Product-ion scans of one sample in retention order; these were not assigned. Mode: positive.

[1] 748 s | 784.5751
784.5677	69
782.6104	109
782.5091	74
729.6353	58
729.5209	261
707.5496	109
677.4213	151
651.4957	88
625.4014	72
617.4110	266
595.4202	88
591.3854	87
505.2750	76
465.2803	74
409.2276	71
297.0974	115
280.0867	58
279.0885	999
269.1003	98
261.0804	100
251.0977	143
235.1031	146
233.0805	152
215.0743	132
207.1082	94
205.0854	181
187.0732	83
167.0685	104

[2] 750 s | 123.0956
123.0938	405
121.0876	185
108.0801	297
107.0716	999
106.0657	709
105.9513	251
103.9543	198
92.0483	438

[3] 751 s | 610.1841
610.1844	473
418.9989	88
415.0379	82
400.9845	115
371.1024	68
358.0690	70
357.0706	171
356.0763	270
355.0724	999
344.9759	110
301.0639	77
300.0639	125
299.0619	381
287.0081	150
286.0132	110
285.0115	241
281.0519	225
268.9884	126
268.0034	82
267.0008	201
240.0950	71
239.0967	201
225.0407	127
221.0854	333
168.0527	88
167.0567	162
149.0462	262
147.0670	83

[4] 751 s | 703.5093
703.5128	999
701.5446	54
700.5226	63
700.4493	65
594.4050	54
593.3964	95
592.3918	85
591.3842	359
480.2667	46
479.2676	79
350.3419	67
184.0744	88

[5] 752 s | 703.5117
703.5128	999
701.1306	15
687.4658	21
648.4441	20
593.3994	27
592.3866	99
591.3853	364
581.4202	21
480.2677	16
479.2632	105
462.2569	19
405.1975	17
368.1444	28
367.1341	21
349.1237	24
184.0770	21
147.0083	21

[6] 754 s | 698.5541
694.5070	101
647.4510	66
592.3882	154
591.3837	999
588.8860	92
551.3892	107
535.3246	146
480.2591	65
479.2622	834
461.2488	164
439.2708	211
423.1968	68
383.2168	120
367.1348	183
327.1468	84
310.1338	122
309.1307	75
291.2291	66
254.0748	62
253.0730	360
235.0612	63
209.0779	65
207.0612	125
181.0511	84
179.0692	118
163.0732	135

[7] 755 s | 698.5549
682.5173	135
647.4456	74
591.3887	999
591.1362	101
551.3860	100
535.3124	95
517.3251	128
517.2917	86
479.2620	649
461.2491	205
440.2719	194
439.2681	130
405.1826	83
367.1352	93
327.1465	179
309.1361	147
254.0733	115
253.0729	314
235.0573	167
207.0654	130
191.0686	112
181.0500	230
179.0743	122
164.0740	107
163.0759	71
161.0559	110

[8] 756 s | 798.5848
798.5879	999
796.6176	74
796.3209	56
795.5383	78
794.5916	62
794.5312	60
687.4506	93
686.4618	275
630.4141	82
575.3331	83
574.3376	115
462.2145	101
444.2013	62
310.8783	91
136.1099	121
122.0961	67

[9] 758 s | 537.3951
537.3991	999
535.3458	96
534.2961	50
369.2237	54
282.2824	49

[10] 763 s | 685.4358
685.4350	999
325.2921	51

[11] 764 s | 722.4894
686.4365	129
685.4335	403
665.4557	139
664.4565	435
663.4551	999
608.3934	55
607.3955	87
552.4097	37
552.3337	137
551.3284	374
497.2697	31
496.2705	208
495.2651	711
440.2039	49
439.2078	189
383.1349	32

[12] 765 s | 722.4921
686.4368	301
685.4349	999
665.4612	64
664.4572	274
663.4534	783
608.3934	30
607.3940	76
552.3297	121
551.3301	162
497.2761	66
496.2682	164
495.2647	467
439.2034	157
383.1383	36

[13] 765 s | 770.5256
768.5718	47
767.3989	39
729.3569	43
728.3817	40
727.3915	78
726.3744	111
725.3661	56
710.3517	82
664.4567	85
663.4487	85
607.3784	75
552.3265	41
495.2689	68
440.2076	59
439.2039	44
113.1040	44
109.0802	135
108.0808	999
70.9473	65

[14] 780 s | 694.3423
692.4390	37
657.3139	55
656.3226	247
655.3195	542
654.3236	384
653.3228	999
638.3044	69
637.2902	142
145.1058	52

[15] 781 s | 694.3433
692.4326	50
691.7709	45
691.4597	54
657.3207	50
656.3282	249
655.3195	687
654.3201	475
653.3188	999
653.2519	35
640.3001	45
639.2871	57
638.3044	53
637.2858	135
213.1385	40
203.8180	39
184.0739	65

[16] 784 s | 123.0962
123.0933	472
121.0905	485
120.0816	446
107.0738	999
106.0645	620
105.9503	166
103.9552	446
92.0475	196

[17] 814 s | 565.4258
565.4303	999
563.3698	44
562.3798	44
310.3129	105
282.2796	114

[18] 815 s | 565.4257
565.4293	999
563.4081	52
563.3586	30
562.3902	29
481.2770	27
311.3130	45
282.2778	36

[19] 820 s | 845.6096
845.6154	999
843.6583	119
842.6495	159
841.6675	32
787.6072	73
786.5980	108
785.5930	128
734.4941	86
733.4941	126
673.4683	144
621.3636	52
561.3325	96
558.6460	57
532.3710	48
297.1008	96
281.0905	77
279.0852	197
235.0980	33
224.1332	50
205.0870	49
117.0976	52

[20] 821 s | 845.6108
845.6089	999
843.6401	99
842.6484	145
787.5895	27
786.5930	74
785.5847	123
735.5028	27
734.4833	51
733.4796	119
731.5293	25
674.4681	35
673.4554	90
603.3943	29
561.3376	38
306.1786	29
305.1743	26
298.0974	41
297.0962	142
280.0879	36
279.0842	244
263.1331	24
236.1054	32
235.0963	67
233.0837	38
208.1053	25
207.0988	39
182.1901	25
161.0967	35

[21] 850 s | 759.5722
759.5724	999
757.4312	47
756.6852	72
755.4821	84
649.4496	61
648.4529	150
647.4568	258
536.3149	58
535.3245	61
430.9049	57
423.1919	61
362.9304	107
278.0171	72
226.9500	85
208.9949	75

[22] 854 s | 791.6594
791.6667	291
788.6102	60
695.3682	63
694.3249	70
611.5195	40
606.5688	46
605.5555	60
265.2512	71
223.9600	56
186.0781	60
185.0793	124
184.0740	999
169.0818	58
168.0794	459
150.0684	57
125.0043	55
104.1063	48
56.0041	66

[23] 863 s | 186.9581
181.0290	194
165.0219	51
164.0310	83
163.9411	104
163.0175	999
162.9118	73
153.9638	63
149.0060	71
147.0128	51
146.0169	97
145.9274	47
145.0075	490
144.0208	96
143.9587	176
128.9501	63
126.9688	79
125.9850	62
121.0063	168
119.9728	84
119.0331	52
118.9656	60
118.9438	57
116.9736	77
102.9954	115
101.9625	97
101.0156	67
99.9705	63

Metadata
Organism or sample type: Tunicata
Instrument: Bruker Maxis qTOF
Study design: Extracts of South African tunicates were profiled by LC-MS/MS for molecular networking. The runs are individual collected specimens with no designed comparison.
Preparation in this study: Tunicate extracts analysed on a Bruker Maxis qTOF mass spectrometer.
Material: tunicate extract
Method: Bruker Maxis qTOF
Setting: South Africa marine collection
Dataset: South African Tunicate Collection
